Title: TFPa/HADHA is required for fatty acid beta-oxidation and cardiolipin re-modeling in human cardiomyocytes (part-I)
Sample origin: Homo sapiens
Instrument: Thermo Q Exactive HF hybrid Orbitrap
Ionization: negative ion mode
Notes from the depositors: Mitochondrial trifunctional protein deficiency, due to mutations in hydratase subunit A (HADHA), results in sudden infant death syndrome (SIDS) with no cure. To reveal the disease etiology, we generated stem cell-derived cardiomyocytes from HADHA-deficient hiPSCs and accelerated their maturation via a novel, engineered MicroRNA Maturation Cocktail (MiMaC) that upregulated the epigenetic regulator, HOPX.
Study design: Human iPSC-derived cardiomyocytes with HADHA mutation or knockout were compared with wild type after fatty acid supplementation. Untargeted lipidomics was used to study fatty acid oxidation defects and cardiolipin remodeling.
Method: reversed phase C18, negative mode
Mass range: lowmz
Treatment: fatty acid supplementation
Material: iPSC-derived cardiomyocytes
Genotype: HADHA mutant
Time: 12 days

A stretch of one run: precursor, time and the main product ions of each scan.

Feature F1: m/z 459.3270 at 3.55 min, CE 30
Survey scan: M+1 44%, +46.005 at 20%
strong (>30%): 459.3273
weak (<5%): 220.7178

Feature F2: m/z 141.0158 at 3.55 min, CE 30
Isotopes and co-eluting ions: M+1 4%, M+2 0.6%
strong (>30%): 112.7401 137.5924 141.0190

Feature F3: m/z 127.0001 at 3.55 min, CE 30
strong (>30%): 77.6778 114.3218

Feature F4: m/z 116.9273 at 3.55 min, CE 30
strong (>30%): 116.9270
medium (5-30%): 99.9246
weak (<5%): 90.0083

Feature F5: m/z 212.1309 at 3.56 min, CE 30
strong (>30%): 141.0004 146.0966 148.1123
medium (5-30%): 92.0494 136.0427 156.0117
weak (<5%): 134.0268

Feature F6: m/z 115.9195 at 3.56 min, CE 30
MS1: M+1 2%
strong (>30%): 89.0130 115.9196
medium (5-30%): 99.9249

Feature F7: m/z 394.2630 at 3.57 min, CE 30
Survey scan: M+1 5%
strong (>30%): 123.9974 213.0784 213.1032
medium (5-30%): 125.0015 304.2468 346.6784

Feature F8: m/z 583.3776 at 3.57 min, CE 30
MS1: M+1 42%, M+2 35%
strong (>30%): 80.5250 81.5312 154.5249 220.7224 360.1567 469.1177

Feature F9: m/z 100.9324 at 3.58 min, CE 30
strong (>30%): 99.9246 100.9323

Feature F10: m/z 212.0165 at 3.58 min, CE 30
strong (>30%): 92.0493 141.0006 146.0966 148.1122
medium (5-30%): 134.0267 136.0427 156.0116 212.0133

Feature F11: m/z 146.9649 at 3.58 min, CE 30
strong (>30%): 128.0331 137.2756

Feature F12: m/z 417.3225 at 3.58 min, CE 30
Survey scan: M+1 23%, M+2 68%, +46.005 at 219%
strong (>30%): 213.5253
medium (5-30%): 122.6902 139.0480 151.4539 300.8733 311.7956

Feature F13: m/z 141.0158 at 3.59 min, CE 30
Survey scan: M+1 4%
strong (>30%): 78.9398 98.9553 141.0197

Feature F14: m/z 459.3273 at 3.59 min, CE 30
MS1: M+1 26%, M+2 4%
strong (>30%): 459.3271
weak (<5%): 114.8284 114.8379 403.2624

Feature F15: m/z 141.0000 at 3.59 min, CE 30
strong (>30%): 121.6403

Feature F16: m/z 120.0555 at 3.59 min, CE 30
strong (>30%): 120.0557
medium (5-30%): 116.4011
weak (<5%): 76.0306

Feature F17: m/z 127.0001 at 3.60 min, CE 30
strong (>30%): 122.0087

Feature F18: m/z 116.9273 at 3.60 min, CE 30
strong (>30%): 116.9270
medium (5-30%): 99.9246
weak (<5%): 90.0081

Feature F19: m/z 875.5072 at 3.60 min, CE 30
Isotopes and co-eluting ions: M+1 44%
strong (>30%): 279.2330 303.2332 793.5027
medium (5-30%): 152.9947 259.2432

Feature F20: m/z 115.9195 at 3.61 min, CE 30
strong (>30%): 89.0132 115.9195

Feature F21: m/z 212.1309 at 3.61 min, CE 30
strong (>30%): 146.0965 148.1122
medium (5-30%): 92.0494 136.0427 141.0005 156.0115

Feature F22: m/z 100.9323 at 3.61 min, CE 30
strong (>30%): 99.9246 100.9324

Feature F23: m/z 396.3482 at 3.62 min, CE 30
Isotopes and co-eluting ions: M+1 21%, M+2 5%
strong (>30%): 73.7602 92.2118 220.6989 234.4470

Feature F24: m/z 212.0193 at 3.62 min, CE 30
strong (>30%): 146.0965 148.1122
medium (5-30%): 92.0494 134.0267 136.0426 141.0003 156.0114

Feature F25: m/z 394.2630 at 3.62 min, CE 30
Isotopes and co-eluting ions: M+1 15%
strong (>30%): 92.0203 198.0986 230.9318 286.9577

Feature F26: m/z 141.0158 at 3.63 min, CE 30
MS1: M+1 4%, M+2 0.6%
strong (>30%): 85.0661 88.2591 88.8130 141.0195

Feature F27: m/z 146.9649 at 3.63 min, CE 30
strong (>30%): 80.5143 87.6513 93.6128 129.0721 141.2648

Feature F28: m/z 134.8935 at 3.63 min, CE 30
strong (>30%): 134.8936
weak (<5%): 99.9247 121.9862

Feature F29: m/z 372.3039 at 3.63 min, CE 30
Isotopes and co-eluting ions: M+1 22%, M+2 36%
strong (>30%): 110.0341 130.0988 226.0611 331.8977

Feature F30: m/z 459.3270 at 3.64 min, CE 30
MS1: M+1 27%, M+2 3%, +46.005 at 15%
strong (>30%): 459.3274
weak (<5%): 114.8284 114.8383

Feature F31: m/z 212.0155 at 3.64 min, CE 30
strong (>30%): 92.0493 141.0004 146.0966 148.1122
medium (5-30%): 134.0271 136.0427 156.0115

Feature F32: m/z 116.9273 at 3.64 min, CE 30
strong (>30%): 116.9271
medium (5-30%): 99.9246
weak (<5%): 90.0081

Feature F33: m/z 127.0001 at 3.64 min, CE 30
strong (>30%): 76.6796 79.3913

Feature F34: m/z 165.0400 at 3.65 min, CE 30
strong (>30%): 149.0086
medium (5-30%): 165.0400

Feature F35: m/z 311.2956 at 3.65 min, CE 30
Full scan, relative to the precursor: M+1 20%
strong (>30%): 311.2957
weak (<5%): 77.8219

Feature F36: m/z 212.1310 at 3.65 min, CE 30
strong (>30%): 141.0004 146.0965 148.1122
medium (5-30%): 92.0493 136.0426 156.0116

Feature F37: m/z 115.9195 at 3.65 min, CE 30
strong (>30%): 89.0134 115.9195
medium (5-30%): 97.9000 99.9247

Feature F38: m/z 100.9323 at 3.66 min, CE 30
strong (>30%): 99.9246 100.9323

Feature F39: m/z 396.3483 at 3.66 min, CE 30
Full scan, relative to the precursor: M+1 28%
strong (>30%): 76.3905 220.6850 220.7051 228.6602 312.0811

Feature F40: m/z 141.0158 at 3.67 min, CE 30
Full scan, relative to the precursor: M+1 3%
strong (>30%): 141.0195
medium (5-30%): 77.4621 79.1637 114.0089

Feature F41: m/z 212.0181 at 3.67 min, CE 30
strong (>30%): 146.0964 148.1122
medium (5-30%): 92.0494 134.0267 136.0427 141.0004 156.0117

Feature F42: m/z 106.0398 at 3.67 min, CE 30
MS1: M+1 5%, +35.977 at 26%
strong (>30%): 106.0399

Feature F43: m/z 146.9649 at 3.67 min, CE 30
strong (>30%): 71.7245 72.7913 73.4128 84.4159 86.8085 113.5188

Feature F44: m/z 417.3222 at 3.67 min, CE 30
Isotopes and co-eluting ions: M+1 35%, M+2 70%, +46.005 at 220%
strong (>30%): 85.9045 99.0907 304.2537
medium (5-30%): 70.9505

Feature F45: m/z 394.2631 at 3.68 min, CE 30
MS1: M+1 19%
strong (>30%): 81.2209 118.0309 151.9813 220.7014 280.5027 312.3006

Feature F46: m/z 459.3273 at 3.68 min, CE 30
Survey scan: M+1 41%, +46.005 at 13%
strong (>30%): 459.3273
weak (<5%): 125.0231 217.9413 217.9635 333.3154

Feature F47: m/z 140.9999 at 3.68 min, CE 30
strong (>30%): 114.0083 129.0800

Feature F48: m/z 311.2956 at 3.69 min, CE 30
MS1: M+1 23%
strong (>30%): 311.2957
weak (<5%): 77.8218

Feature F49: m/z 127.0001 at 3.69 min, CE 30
strong (>30%): 74.6862

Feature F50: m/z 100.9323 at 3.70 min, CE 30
strong (>30%): 99.9245 100.9323

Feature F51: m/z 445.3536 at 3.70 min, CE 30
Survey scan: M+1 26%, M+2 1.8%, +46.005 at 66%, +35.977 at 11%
strong (>30%): 445.3542
medium (5-30%): 313.2571 331.2684
weak (<5%): 191.0556

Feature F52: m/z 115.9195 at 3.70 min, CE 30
strong (>30%): 89.0133 115.9195
medium (5-30%): 99.9245

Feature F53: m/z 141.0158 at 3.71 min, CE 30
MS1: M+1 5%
strong (>30%): 141.0191
medium (5-30%): 87.5171 98.5824

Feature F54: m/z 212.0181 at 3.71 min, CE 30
strong (>30%): 146.0966 148.1121
medium (5-30%): 92.0494 136.0427 141.0006 156.0115
weak (<5%): 134.0272

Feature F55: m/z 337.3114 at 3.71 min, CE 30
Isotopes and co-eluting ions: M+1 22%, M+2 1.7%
strong (>30%): 337.3114
weak (<5%): 84.3256

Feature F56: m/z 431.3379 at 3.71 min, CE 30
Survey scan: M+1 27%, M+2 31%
strong (>30%): 89.4400 100.0813 101.6292 107.7494 123.6103 220.7031

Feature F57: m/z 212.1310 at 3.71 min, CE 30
strong (>30%): 92.0493 141.0005 146.0965 148.1122
medium (5-30%): 134.0270 136.0428 156.0115

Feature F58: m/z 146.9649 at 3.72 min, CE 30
strong (>30%): 71.9788 72.8934 75.0137 78.0595 86.9183 90.1186 134.8913 139.0609

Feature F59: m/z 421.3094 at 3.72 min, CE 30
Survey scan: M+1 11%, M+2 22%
strong (>30%): 93.9171 186.8118 202.9848 220.1877

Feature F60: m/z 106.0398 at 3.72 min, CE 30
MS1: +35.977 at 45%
strong (>30%): 106.0399
weak (<5%): 86.7216 102.5598 104.2357

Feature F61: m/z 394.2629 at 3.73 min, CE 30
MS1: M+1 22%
strong (>30%): 104.3924 220.6974

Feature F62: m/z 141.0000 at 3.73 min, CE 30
strong (>30%): 96.9939 97.4386 110.9954 123.4057

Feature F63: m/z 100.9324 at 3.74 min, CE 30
strong (>30%): 99.9246 100.9324
weak (<5%): 100.9590
